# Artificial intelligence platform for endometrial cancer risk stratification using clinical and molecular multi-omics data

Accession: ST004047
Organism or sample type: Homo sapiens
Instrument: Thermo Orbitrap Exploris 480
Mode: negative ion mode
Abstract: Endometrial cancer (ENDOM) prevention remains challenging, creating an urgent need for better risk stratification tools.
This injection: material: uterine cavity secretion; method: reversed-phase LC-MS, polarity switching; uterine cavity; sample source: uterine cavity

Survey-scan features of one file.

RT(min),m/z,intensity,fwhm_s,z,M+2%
9.07,209.095,3.3e6,5,-,-
9.07,75.808,2.7e6,3,-,-
9.07,405.301,2.0e6,8,-,-
9.07,111.009,1.8e6,6,-,-
9.08,580.234,3.2e6,4,-,-
9.08,1060.793,2.3e6,7,1,-
9.08,489.277,2.1e6,3,-,-
9.09,535.400,5.5e6,5,1,-
9.09,312.254,2.4e6,3,-,-
9.09,570.283,2.3e6,3,-,-
9.09,471.252,2.1e6,3,-,-
9.09,459.252,2.0e6,3,-,-
9.10,519.405,5.7e6,15,-,-
9.10,483.369,2.6e6,9,-,-
9.10,353.200,2.0e6,3,-,-
9.10,200.859,1.9e6,7,-,-
9.12,457.353,5.1e6,3,-,-
9.12,489.358,4.1e6,5,1,-
9.12,277.217,2.6e6,7,-,-
9.12,724.519,1.2e6,5,-,-
9.13,742.539,2.6e6,10,-,-
9.13,112.986,1.6e6,3,-,-
9.14,433.236,3.4e6,4,-,-
9.14,464.346,2.6e6,13,-,-
9.14,368.280,2.3e6,3,-,-
9.14,353.342,1.7e6,8,-,-
9.14,417.301,1.7e6,5,-,-
9.14,609.473,1.4e6,3,-,-
9.14,507.368,1.3e6,7,-,-
9.14,674.218,1.2e6,11,-,-
9.14,425.327,1.2e6,3,-,-
9.15,399.327,3.6e6,5,-,-
9.15,379.050,1.5e6,4,-,-
9.16,441.359,3.9e6,7,-,-
9.16,894.401,3.7e6,4,1,-
9.16,379.158,3.2e6,3,-,-
9.16,802.595,2.7e6,5,-,-
9.16,364.210,2.7e6,3,-,-
9.16,291.200,2.7e6,5,-,-
9.16,515.374,1.6e6,16,-,-
9.16,70.060,1.5e6,3,-,-
9.16,133.924,1.5e6,9,-,-
9.17,557.289,5.1e6,4,1,-
9.17,369.301,4.8e6,3,-,-
9.17,453.358,3.9e6,5,-,-
9.17,146.966,3.0e6,9,-,-
9.17,511.400,2.8e6,5,-,-
9.17,819.550,2.8e6,9,-,-
9.17,589.447,2.6e6,19,-,-
9.17,159.979,2.4e6,5,-,-
9.17,452.278,2.1e6,5,-,-
9.17,630.156,1.7e6,9,-,-
9.17,158.971,1.6e6,11,-,-
9.17,1062.809,1.5e6,3,-,-
9.17,650.139,1.2e6,11,-,-
9.18,314.260,4.6e6,2,-,-
9.18,117.929,3.9e6,9,-,-
9.18,1036.792,3.1e6,4,1,-
9.18,858.521,2.6e6,16,-,-
9.18,315.254,2.2e6,6,-,-
9.18,361.236,2.0e6,6,-,-
9.18,653.300,1.5e6,3,-,-
9.19,332.226,5.4e6,3,-,-
9.19,533.288,3.2e6,5,1,-
9.19,359.237,3.1e6,3,-,-
9.19,395.316,2.3e6,4,-,-
9.19,349.205,1.9e6,3,-,-
9.20,816.576,2.7e6,4,1,-
9.20,296.259,1.9e6,3,-,-
9.20,883.534,1.9e6,15,-,-
9.20,631.162,1.3e6,7,-,-
9.20,492.345,1.0e6,5,-,-
9.20,531.369,7.7e5,3,-,-
9.20,675.221,6.5e5,3,-,-
9.21,592.312,2.9e6,4,-,-
9.21,407.316,1.9e6,11,-,-
9.21,451.246,1.4e6,3,-,-
9.21,228.205,1.4e6,9,-,-
9.21,582.377,1.4e6,4,-,-
9.21,622.307,1.1e6,4,-,-
9.21,141.017,1.1e6,5,-,-
9.21,545.421,8.2e5,3,-,-
9.21,548.439,7.3e5,3,-,-
9.21,74.025,6.5e5,13,-,-
9.21,212.849,6.5e5,13,-,-
9.21,571.176,6.2e5,13,-,-
9.22,647.320,3.9e6,4,1,-
9.22,353.306,2.5e6,3,-,-
9.22,403.264,2.4e6,4,-,-
9.22,459.327,1.7e6,5,1,76
9.22,842.591,1.6e6,13,-,-
9.22,467.314,1.4e6,3,-,-
9.22,171.139,1.0e6,13,-,-
9.22,385.253,9.1e5,3,-,-
9.22,302.052,8.8e5,12,-,-
9.22,554.312,7.4e5,6,-,-
9.22,88.988,7.2e5,9,-,-
9.24,857.517,4.2e6,15,-,-
9.24,509.384,2.9e6,11,1,-
9.24,459.348,2.6e6,3,-,-
9.24,363.185,2.4e6,3,-,-
9.24,471.348,2.4e6,9,1,-
9.24,820.552,1.3e6,19,-,-
9.24,884.537,1.1e6,5,-,-
9.24,469.390,9.2e5,3,-,-
9.24,440.346,8.9e5,8,-,-
9.24,194.883,7.4e5,12,-,-
9.25,481.353,1.4e6,6,-,-
9.25,859.524,1.1e6,7,-,-
9.25,494.361,1.0e6,5,-,-
9.25,920.417,9.2e5,3,1,-
9.25,180.859,8.2e5,9,-,-
9.25,344.254,7.1e5,13,-,-
9.25,137.987,6.8e5,12,-,-
9.26,496.268,4.3e6,5,1,-
9.26,76.313,2.0e6,3,-,-
9.26,387.251,1.6e6,4,-,-
9.26,1079.485,1.1e6,3,-,-
9.26,135.895,1.0e6,5,-,-
9.26,425.327,9.4e5,6,-,-
9.26,116.931,8.4e5,4,-,-
9.26,605.442,6.7e5,8,-,-
9.26,157.123,6.4e5,9,-,-
9.26,73.030,5.5e5,5,-,-
9.27,285.243,3.2e6,4,-,-
9.27,295.228,3.1e6,5,-,-
9.27,929.636,2.8e6,3,-,-
9.27,224.563,1.8e6,15,-,-
9.27,549.292,1.4e6,3,-,-
9.27,409.236,1.3e6,5,-,-
9.27,200.940,1.1e6,95,-,-
9.27,543.405,8.6e5,11,-,-
9.27,516.378,7.9e5,6,-,-
9.28,299.259,4.3e6,3,-,-
9.28,564.240,3.4e6,3,1,-
9.28,618.327,2.3e6,4,1,-
9.28,451.343,2.0e6,6,-,-
9.28,499.364,1.4e6,5,-,-
9.28,376.216,1.3e6,5,-,-
9.28,772.520,9.7e5,8,-,-
9.28,846.568,9.1e5,13,-,-
9.28,358.242,8.8e5,6,-,-
9.28,637.341,8.8e5,4,-,-
9.28,116.080,8.1e5,10,-,-
9.28,559.398,7.7e5,5,-,-
9.28,389.215,7.5e5,9,-,-
9.29,466.362,2.4e6,17,-,-
9.29,158.893,2.1e6,96,-,-
9.29,409.332,1.3e6,13,-,-
9.29,600.411,1.3e6,3,-,-
9.29,494.325,8.9e5,3,-,-
9.29,563.431,8.5e5,13,-,-
9.29,481.332,7.3e5,3,-,-
9.29,508.326,6.0e5,3,-,-
9.29,389.309,5.7e5,7,-,-
9.30,559.304,3.9e6,5,1,-
9.30,464.280,1.3e6,4,-,-
9.30,438.268,8.4e5,3,-,-
9.30,223.028,8.4e5,9,-,-
9.30,582.377,7.8e5,6,-,-
9.30,87.009,5.7e5,8,-,-
9.30,632.169,5.4e5,8,-,-
9.31,433.332,4.1e6,6,1,-
9.31,341.270,2.0e6,3,-,-
9.31,556.304,1.9e6,3,-,-
9.31,325.275,8.8e5,3,-,-
9.31,449.325,7.8e5,9,-,-
9.31,236.930,6.3e5,5,-,-
9.31,335.236,6.0e5,3,-,-
9.32,491.289,4.2e6,5,1,-
9.32,183.012,1.6e6,6,-,-
9.32,307.195,1.4e6,4,-,-
9.32,544.266,1.0e6,5,-,-
9.32,530.369,8.3e5,3,-,-
9.32,586.166,8.2e5,7,-,-
9.32,553.411,7.5e5,3,-,-
9.32,321.650,7.4e5,3,-,-
9.32,84.801,6.0e5,3,-,-
9.32,769.557,5.9e5,5,-,-
9.32,622.209,5.8e5,3,-,-
9.34,301.265,3.0e6,3,-,-
9.34,516.346,2.1e6,3,-,-
9.34,389.342,1.2e6,4,-,-
9.34,341.306,1.1e6,4,-,-
9.34,644.306,7.2e5,3,-,-
9.34,118.992,5.9e5,7,-,-
9.34,561.415,5.4e5,8,-,-
9.35,293.248,3.8e6,4,1,-
9.35,417.210,1.5e6,11,-,-
9.35,513.416,1.5e6,3,-,-
9.35,383.316,1.4e6,3,-,-
9.35,385.253,9.0e5,3,-,-
9.35,601.362,7.6e5,3,-,-
9.35,397.332,7.1e5,7,-,-
9.35,424.177,6.2e5,5,-,-
9.35,548.440,5.5e5,5,-,-
9.36,303.200,3.3e6,5,1,-
9.36,517.305,3.2e6,4,1,-
9.36,489.358,2.2e6,6,1,-
9.36,580.198,1.5e6,4,-,-
9.36,434.294,1.4e6,4,-,-
9.36,178.888,8.7e5,42,-,-
9.36,497.364,5.4e5,5,-,-
9.36,452.278,5.3e5,7,-,-
9.36,355.194,5.3e5,5,-,-
9.37,308.205,1.9e6,4,-,-
9.37,533.384,1.9e6,5,1,-
9.37,557.337,1.7e6,4,-,-
9.37,439.379,1.2e6,4,-,-
9.37,369.301,6.1e5,5,-,-
9.37,374.273,5.8e5,5,-,-
9.37,335.259,5.3e5,3,-,-
9.38,540.435,4.5e6,8,-,-
9.38,435.348,4.3e6,5,1,-
9.38,513.310,3.2e6,4,1,-
9.38,494.289,2.1e6,4,1,-
9.38,750.543,2.0e6,9,1,-
9.38,623.320,1.7e6,5,1,-
9.38,845.565,1.5e6,15,-,-
9.38,352.195,1.1e6,3,-,-
9.38,611.488,9.8e5,8,-,-
9.38,609.213,7.4e5,5,-,-
9.38,172.890,7.2e5,5,-,-
9.38,259.010,5.6e5,9,-,-
9.39,161.894,2.7e6,97,-,-
9.39,576.316,2.6e6,4,-,-
9.39,520.409,1.9e6,13,-,-
9.39,266.018,1.2e6,5,-,-
9.39,391.262,9.3e5,3,-,-
9.39,874.580,6.8e5,5,-,-
9.39,848.564,6.3e5,7,-,-
9.40,365.281,2.5e6,5,-,-
9.40,642.362,2.2e6,5,1,-
9.40,407.353,1.7e6,5,-,-
9.40,269.248,1.4e6,13,-,-
9.40,877.555,1.1e6,5,-,-
9.40,311.295,8.4e5,8,-,-
9.40,389.308,7.0e5,3,-,-
9.41,283.228,2.5e6,5,-,-
9.41,337.236,2.1e6,5,-,-
9.41,462.264,1.5e6,3,-,-
9.41,180.033,1.2e6,10,-,-
9.41,267.153,6.4e5,5,-,-
9.42,159.894,4.0e6,95,-,-
9.42,1012.795,1.4e6,3,-,-
9.42,160.979,1.0e6,88,-,-
9.42,313.238,1.0e6,3,-,-
9.43,533.455,3.5e6,3,-,-
9.43,511.400,3.3e6,5,1,-
9.43,520.304,2.7e6,5,-,-
9.43,403.358,2.4e6,5,-,-
9.43,319.231,2.3e6,5,-,-
9.43,571.437,1.9e6,7,1,-
9.43,403.231,1.8e6,8,-,-
9.43,870.401,1.7e6,5,-,-
9.43,548.299,1.5e6,8,-,-
9.43,118.927,1.4e6,15,-,-
9.43,238.579,1.1e6,21,-,-
9.43,246.075,9.0e5,23,-,-
9.45,459.327,4.3e6,5,1,-
9.45,357.280,4.3e6,5,1,-
9.45,355.158,3.6e6,3,-,-
9.45,409.236,3.5e6,4,-,-
9.45,381.247,2.9e6,7,-,-
9.45,535.304,2.5e6,5,-,-
9.45,559.470,1.8e6,3,-,-
9.45,372.258,1.8e6,5,-,-
9.45,100.926,1.1e6,7,-,-
9.45,79.957,9.4e5,13,-,-
9.46,535.400,5.0e6,5,1,-
9.46,407.316,4.0e6,5,-,-
9.46,167.002,4.0e6,89,-,-
9.46,96.960,3.9e6,45,-,-
9.46,117.929,3.8e6,15,-,-
9.46,370.242,2.4e6,5,-,-
9.47,493.390,5.4e6,12,1,-
9.47,563.504,5.0e6,3,1,-
9.47,70.313,4.4e6,3,-,-
9.47,113.926,4.0e6,37,-,-
9.47,381.174,3.4e6,3,-,-
9.47,146.966,2.9e6,6,-,-
9.47,585.486,2.5e6,3,-,-
9.47,411.348,2.3e6,6,-,-
9.47,565.447,2.1e6,19,-,-
9.47,114.934,2.0e6,63,-,-
9.47,367.231,1.4e6,10,-,-
9.47,368.263,1.3e6,5,-,-
9.47,529.374,1.1e6,3,-,-
9.47,532.304,9.6e5,8,-,-
9.47,1038.810,8.8e5,6,-,-
9.47,137.987,8.4e5,55,-,-
9.47,613.504,7.8e5,6,-,-
9.47,265.155,7.7e5,18,-,-
9.47,557.310,7.5e5,4,-,-
9.48,563.431,4.0e6,3,1,-
9.48,585.304,3.3e6,4,-,-
9.48,534.356,2.9e6,4,-,-
9.48,393.278,2.2e6,5,-,-
9.48,327.254,1.7e6,5,-,-
9.48,590.450,1.3e6,6,-,-
9.49,724.528,4.4e6,11,1,-
9.49,342.291,4.1e6,3,-,-
9.49,508.340,3.1e6,3,-,-
9.49,164.895,3.0e6,59,-,-
9.49,267.233,2.0e6,4,-,-
9.49,102.938,1.4e6,7,-,-
9.49,353.200,1.0e6,28,-,-
9.49,593.408,8.3e5,7,-,-
9.49,796.514,8.1e5,8,-,-
9.50,160.893,4.3e6,96,-,-
9.50,353.215,3.3e6,8,-,-
9.50,156.895,3.2e6,75,-,-
9.50,269.213,6.6e5,9,-,-
9.51,365.281,2.9e6,3,-,-
9.51,117.919,1.9e6,70,-,-
9.51,609.473,1.4e6,25,-,-
9.51,583.325,1.2e6,3,-,-
9.51,501.309,1.1e6,4,-,-
9.51,964.420,1.0e6,5,-,-
9.51,799.621,9.5e5,3,-,-
9.51,1106.811,8.1e5,6,-,-
9.51,527.131,7.6e5,4,-,-
9.51,327.233,7.6e5,6,-,-
9.51,391.358,6.1e5,6,-,-
9.51,83.931,5.8e5,8,-,-
9.52,417.241,3.8e6,4,-,-
9.52,567.462,2.9e6,11,1,-
9.52,499.379,2.3e6,7,-,-
9.52,87.314,1.6e6,3,-,-
9.52,434.229,1.6e6,4,-,-
9.52,749.528,1.6e6,3,-,-
9.52,209.095,1.1e6,3,-,-
9.52,497.167,8.3e5,11,-,-
9.52,495.141,6.6e5,3,-,-
9.53,644.381,2.3e6,3,1,-
9.53,462.264,2.1e6,4,-,-
9.53,237.126,1.5e6,5,-,-
9.53,445.278,1.1e6,11,1,-
9.53,724.367,1.0e6,4,-,-
9.53,101.061,8.3e5,17,-,-
9.53,78.959,7.8e5,4,-,-
9.55,241.217,1.9e6,18,-,-
9.55,943.737,1.5e6,5,-,-
9.55,797.605,1.0e6,3,-,-
9.55,298.156,9.9e5,62,-,-
9.55,923.708,7.1e5,4,-,-
9.55,338.307,6.4e5,3,-,-
9.55,451.369,5.7e5,4,-,-
9.56,478.293,5.1e6,4,1,-
9.56,115.076,4.8e6,6,-,-
9.56,457.278,1.9e6,9,-,-
9.56,656.474,1.8e6,10,1,-
9.56,564.203,1.5e6,4,1,-
9.56,845.565,1.1e6,19,-,-
9.56,259.010,1.0e6,7,-,-
9.56,493.304,9.0e5,3,-,-
9.56,693.403,8.3e5,6,-,-
9.56,165.041,8.1e5,3,-,-
9.56,239.587,7.8e5,3,-,-
9.56,100.938,7.4e5,4,-,-
9.56,462.299,6.8e5,6,-,-
9.56,475.282,5.9e5,3,-,-
9.56,344.998,5.5e5,11,-,-
9.56,572.440,5.5e5,5,-,-
9.56,417.210,5.2e5,11,-,-
9.57,98.939,5.5e6,3,-,-
9.57,461.363,1.6e6,14,-,-
9.57,297.280,1.5e6,5,-,-
9.57,199.170,1.2e6,17,-,-
9.57,626.368,1.1e6,3,-,-
9.57,327.290,9.8e5,6,-,-
9.57,883.534,6.3e5,3,-,-
9.58,489.278,4.9e6,3,-,-
9.58,395.262,4.9e6,11,1,-
9.58,387.269,3.5e6,4,1,-
9.58,117.929,3.0e6,5,-,-
9.58,283.111,2.6e6,3,-,-
9.58,227.202,2.2e6,17,1,-
9.58,447.384,1.4e6,5,-,-
9.58,674.183,1.4e6,15,1,-
9.58,494.289,1.4e6,5,-,-
9.58,377.237,1.2e6,3,-,-
9.58,504.309,1.2e6,3,-,-
9.58,413.284,1.2e6,3,-,-
9.58,713.351,1.1e6,3,-,-
9.58,820.553,9.8e5,15,-,-
9.58,324.291,8.9e5,4,-,-
9.58,826.596,7.7e5,7,-,-
9.58,355.285,7.3e5,6,-,-
9.58,325.274,6.0e5,3,-,-
9.58,97.931,5.6e5,13,-,-
9.58,194.883,5.5e5,8,-,-
9.58,631.162,5.3e5,6,-,-
9.59,360.258,5.2e6,4,1,-
9.59,115.076,4.8e6,7,-,-
9.59,475.379,3.8e6,17,1,-
9.59,855.586,1.4e6,13,-,-
9.59,441.395,1.0e6,4,-,-
9.59,421.369,9.6e5,5,-,-
9.59,752.559,5.5e5,7,-,-
